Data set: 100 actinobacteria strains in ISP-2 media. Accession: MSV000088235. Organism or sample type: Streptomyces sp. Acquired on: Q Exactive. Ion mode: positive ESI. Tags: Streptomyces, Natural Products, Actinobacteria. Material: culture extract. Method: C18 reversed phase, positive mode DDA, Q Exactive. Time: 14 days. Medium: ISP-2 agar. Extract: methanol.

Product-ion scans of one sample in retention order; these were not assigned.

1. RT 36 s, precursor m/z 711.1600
w (up to 8%): 625.160
m (8 to 33%): 667.170, 523.128, 506.121, 479.138, 462.131, 287.074
s (over 33%): 711.160, 505.117, 461.127

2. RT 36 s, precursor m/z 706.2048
w (up to 8%): 334.086, 316.075, 211.060, 202.043
m (8 to 33%): 247.082, 229.071, 219.050, 189.040, 171.029, 143.034, 115.039
s (over 33%): 333.082, 315.072, 201.040, 145.050

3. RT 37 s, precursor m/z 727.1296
w (up to 8%): 683.145, 540.099, 478.106, 369.050, 363.061, 357.051, 334.054, 321.051, 213.008, 177.007
m (8 to 33%): 727.135, 522.095, 495.105, 435.083, 387.061, 381.070, 345.050, 314.055, 273.029, 158.997
s (over 33%): 539.095, 521.091, 477.102, 333.050, 291.039

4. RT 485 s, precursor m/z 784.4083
w (up to 8%): 400.109, 367.296, 145.097
m (8 to 33%): 419.123, 372.114
s (over 33%): 784.409, 418.120

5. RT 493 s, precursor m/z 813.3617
w (up to 8%): 402.071
m (8 to 33%): 813.362, 448.076, 429.062
s (over 33%): 447.073, 401.068

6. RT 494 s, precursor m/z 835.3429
w (up to 8%): 817.331, 470.059, 452.053, 424.057, 423.049, 408.061, 407.289, 389.278, 373.282, 371.267, 352.049, 255.120, 239.126, 197.079, 195.099, 179.068, 137.057, 123.081, 123.042
m (8 to 33%): 469.055
s (over 33%): 835.344

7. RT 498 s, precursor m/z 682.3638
w (up to 8%): 585.256, 528.190, 527.186, 209.079, 137.057, 123.080
m (8 to 33%): 638.310, 584.253, 583.250, 582.248, 525.181, 123.042
s (over 33%): 637.307, 581.244

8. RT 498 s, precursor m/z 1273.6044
w (up to 8%): 638.311, 582.246
m (8 to 33%): 637.307, 525.182
s (over 33%): 581.244

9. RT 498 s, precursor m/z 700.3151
m (8 to 33%): 700.315, 660.292
s (over 33%): 659.289

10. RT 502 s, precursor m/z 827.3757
w (up to 8%): 402.070
m (8 to 33%): 827.377, 448.076, 429.063
s (over 33%): 447.073, 401.068

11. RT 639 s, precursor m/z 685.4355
w (up to 8%): 446.542, 418.235, 381.190, 337.115, 295.151, 290.684, 267.120, 255.119, 253.105, 237.110, 235.130, 226.797, 209.079, 197.079, 195.100, 193.084, 181.084, 179.068, 140.983
m (8 to 33%): 137.057, 123.042
s (over 33%): 685.437

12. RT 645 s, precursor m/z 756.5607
w (up to 8%): 699.509, 616.499, 593.514, 441.237, 415.223, 145.998
m (8 to 33%): 714.471, 616.542, 615.495, 614.520, 601.517, 594.556, 579.536, 345.277, 226.952
s (over 33%): 713.467, 615.534, 593.553, 164.009, 120.966
